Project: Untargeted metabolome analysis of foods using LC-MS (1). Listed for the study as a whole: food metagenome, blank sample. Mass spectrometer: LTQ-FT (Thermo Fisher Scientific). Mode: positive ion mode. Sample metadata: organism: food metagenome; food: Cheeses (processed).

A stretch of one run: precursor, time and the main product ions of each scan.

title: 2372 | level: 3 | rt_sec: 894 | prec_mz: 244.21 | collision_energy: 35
130.0493,11  146.9381,99  226.2449,12  227.0605,100

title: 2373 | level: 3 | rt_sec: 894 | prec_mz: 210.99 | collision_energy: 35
126.0290,6  183.0665,100

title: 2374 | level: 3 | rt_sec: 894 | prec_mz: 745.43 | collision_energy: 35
278.1285,34  370.1910,13  406.3939,23  450.0656,30  467.6788,16  468.4133,34
501.1359,14  519.4458,15  578.4722,92  579.5382,19  596.4727,100  616.1149,12
727.4210,25  728.4883,54

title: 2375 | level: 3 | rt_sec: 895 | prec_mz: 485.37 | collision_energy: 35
205.2270,4  222.1919,6  239.1975,2  240.2320,3  252.1758,8  257.4880,3
357.2152,6  370.3958,5  398.2937,5  432.5608,2  433.4372,2  450.2661,3
467.3336,26  468.3930,100

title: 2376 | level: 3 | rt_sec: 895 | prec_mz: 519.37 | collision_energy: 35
194.9941,5  213.3520,7  242.3104,22  260.1082,100  261.1745,40  278.0417,95
352.3464,18  370.3903,52  399.2436,4  406.3466,17  456.5164,5  484.2950,10
501.3968,6  502.5090,28

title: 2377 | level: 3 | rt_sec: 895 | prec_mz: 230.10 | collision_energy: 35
69.9371,6  115.9320,7  133.0105,23  194.9807,2  212.1669,10  213.1477,100

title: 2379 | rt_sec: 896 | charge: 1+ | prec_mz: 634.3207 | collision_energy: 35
260.1109,14  261.1945,12  278.0724,14  339.2881,11  357.2621,13  406.3085,41
467.3334,28  468.3589,15  485.4060,100  519.4047,51  529.2291,5  599.3907,12
616.2867,12  617.4377,31

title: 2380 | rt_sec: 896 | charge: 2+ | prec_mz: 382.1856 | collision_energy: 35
201.0960,21  229.0630,23  278.1410,6  312.2642,4  326.0922,4  340.0722,15
364.5000,13  373.2137,100  389.3192,7  406.2206,19  468.3465,4  535.3257,70
596.3657,9  616.3408,26

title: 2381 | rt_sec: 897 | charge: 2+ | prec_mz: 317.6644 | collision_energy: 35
149.9598,2  201.0505,23  228.9679,56  270.8164,4  294.6855,12  299.4858,2
300.2712,4  308.8846,34  357.2240,2  389.3105,3  406.3498,100  485.3384,10

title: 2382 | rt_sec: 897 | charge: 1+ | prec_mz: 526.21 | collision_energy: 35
265.1588,4  267.1119,4  282.2484,100  352.2189,4  365.1506,3  380.2562,20
394.3342,6  398.2292,8  411.3637,73  436.7003,2  467.2974,4  481.4077,5
508.3464,9  509.3344,53

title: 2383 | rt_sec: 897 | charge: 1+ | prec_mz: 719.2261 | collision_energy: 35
276.1611,8  345.2588,4  346.2163,15  443.1615,8  444.1503,8  474.1940,53
572.1418,13  603.2315,16  604.2465,4  621.3661,100  645.9875,5  684.2840,17
701.3062,16  702.3718,6

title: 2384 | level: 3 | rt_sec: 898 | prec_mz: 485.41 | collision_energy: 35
197.2458,2  205.1775,3  222.2534,3  229.1544,3  240.0808,9  339.3874,5
357.0424,3  370.4486,14  449.4555,2  450.5158,4  451.4177,3  467.6534,45
468.4148,100

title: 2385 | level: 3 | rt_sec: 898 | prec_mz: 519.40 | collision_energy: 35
205.1688,13  214.9650,9  242.1200,28  260.0838,85  260.7433,44  261.3979,14
267.0481,6  278.2099,71  370.4190,100  388.4776,6  416.2122,6  484.2647,41
501.1082,12  502.4652,27

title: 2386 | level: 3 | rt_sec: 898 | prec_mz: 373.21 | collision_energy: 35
147.7262,7  149.9695,8  228.9965,5  260.1685,4  278.0971,23  294.4822,6
312.0970,34  326.1036,32  340.0612,100  341.7867,6  349.2103,20  355.7465,7
364.4143,32  365.5368,6

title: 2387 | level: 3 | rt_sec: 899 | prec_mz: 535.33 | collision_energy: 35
222.2315,9  239.2606,25  240.1023,21  243.0092,10  260.1210,9  370.2500,9
371.1382,7  388.1932,24  389.1674,100  390.1769,18  407.2086,29  500.3956,8
517.2394,9  518.3707,46

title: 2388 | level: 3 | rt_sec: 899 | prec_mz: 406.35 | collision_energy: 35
128.9022,5  213.2282,5  222.2259,2  239.2383,18  240.2733,11  242.9448,10
257.1992,16  260.1122,82  261.0630,69  278.1385,100  371.0280,6  372.1031,2
388.1567,7  389.3208,28

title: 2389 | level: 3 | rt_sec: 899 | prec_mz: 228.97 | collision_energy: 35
201.0624,100

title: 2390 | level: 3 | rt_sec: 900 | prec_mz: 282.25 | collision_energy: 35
123.0309,3  151.0314,23  152.0302,12  169.0803,100  179.9397,8  247.5520,6
248.2347,17  264.1144,34  265.1371,40

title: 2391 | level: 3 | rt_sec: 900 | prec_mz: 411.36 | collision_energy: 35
151.9804,5  264.3961,3  282.2561,100  293.0385,2  333.4582,3  376.3958,3
393.3851,18  394.2512,65

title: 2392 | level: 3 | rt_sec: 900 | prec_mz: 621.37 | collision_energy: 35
217.3303,12  259.1525,27  275.4982,9  276.1566,46  298.2294,36  300.3145,8
328.1578,77  345.1776,24  346.2029,100  456.6040,8  474.2577,54  586.4292,43
603.3728,39  604.4879,30

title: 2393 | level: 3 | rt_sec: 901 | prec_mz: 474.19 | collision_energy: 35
171.3345,4  259.1494,37  276.1510,100  310.1891,12  328.2726,9  329.3884,4
345.4209,36  346.3183,28  355.1667,39  445.9906,35  446.5977,2  456.1760,9
457.1640,77  457.7728,8

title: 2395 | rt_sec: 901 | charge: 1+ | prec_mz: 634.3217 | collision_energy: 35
260.0061,14  261.0449,5  278.2278,19  339.2299,11  357.2603,10  406.3849,51
467.2910,31  468.2328,24  485.3997,100  519.2956,70  599.4162,19  616.3290,11
617.4905,40  625.3434,8

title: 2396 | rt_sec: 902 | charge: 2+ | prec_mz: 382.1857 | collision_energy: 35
148.0681,4  201.0396,18  229.0183,21  278.1193,4  312.0971,7  326.0726,5
340.1279,15  364.4496,15  373.2445,100  389.2177,6  406.3027,19  535.3596,64
596.4244,12  616.3578,23

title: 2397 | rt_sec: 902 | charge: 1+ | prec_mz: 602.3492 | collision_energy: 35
226.1374,26  244.1717,62  343.1200,34  357.2739,27  375.2460,54  436.2213,36
453.3270,61  454.2565,52  471.2834,89  474.3160,28  489.3352,45  567.3656,25
584.4683,100  585.4445,98

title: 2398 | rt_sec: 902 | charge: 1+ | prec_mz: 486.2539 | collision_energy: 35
211.0034,10  226.1412,5  241.1427,14  258.0679,77  259.1533,53  276.2012,37
321.2395,5  339.2065,11  355.2383,5  371.2930,21  373.2128,100  442.2723,4
468.3093,33  469.2832,6

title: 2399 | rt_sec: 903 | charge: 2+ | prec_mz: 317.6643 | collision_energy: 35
150.0412,2  201.0789,23  229.0724,47  270.7023,4  281.0121,3  294.8897,14
300.1340,3  308.8716,24  389.0706,3  406.3329,100  485.3531,11

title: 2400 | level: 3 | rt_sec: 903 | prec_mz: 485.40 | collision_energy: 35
137.8919,2  201.1773,3  204.8789,3  223.1681,3  229.0455,2  240.2244,9
257.1814,3  339.2293,12  353.4719,2  357.1520,2  370.3677,5  450.4420,8
467.3917,19  468.4305,100

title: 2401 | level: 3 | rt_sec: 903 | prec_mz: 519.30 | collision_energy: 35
167.0872,5  195.5952,6  225.0927,5  242.1721,19  243.0161,21  260.1797,87
261.1188,41  278.1081,100  329.0422,6  352.1795,18  370.2985,56  484.2621,8
501.6136,6  502.5237,8

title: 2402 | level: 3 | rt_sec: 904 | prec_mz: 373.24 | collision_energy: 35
133.1196,7  229.0526,3  260.2072,4  261.1986,3  278.2335,25  312.0810,38
317.7743,3  321.5138,3  326.1359,41  340.0414,100  341.1133,8  349.3189,3
350.3763,3  364.5796,15

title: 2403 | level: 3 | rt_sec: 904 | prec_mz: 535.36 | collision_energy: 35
231.9169,8  239.2299,25  240.2086,15  243.0719,11  257.3496,9  260.0544,10
370.5454,13  388.3320,23  389.2031,100  390.3592,20  407.1394,31  500.5502,9
517.4495,23  518.4009,30
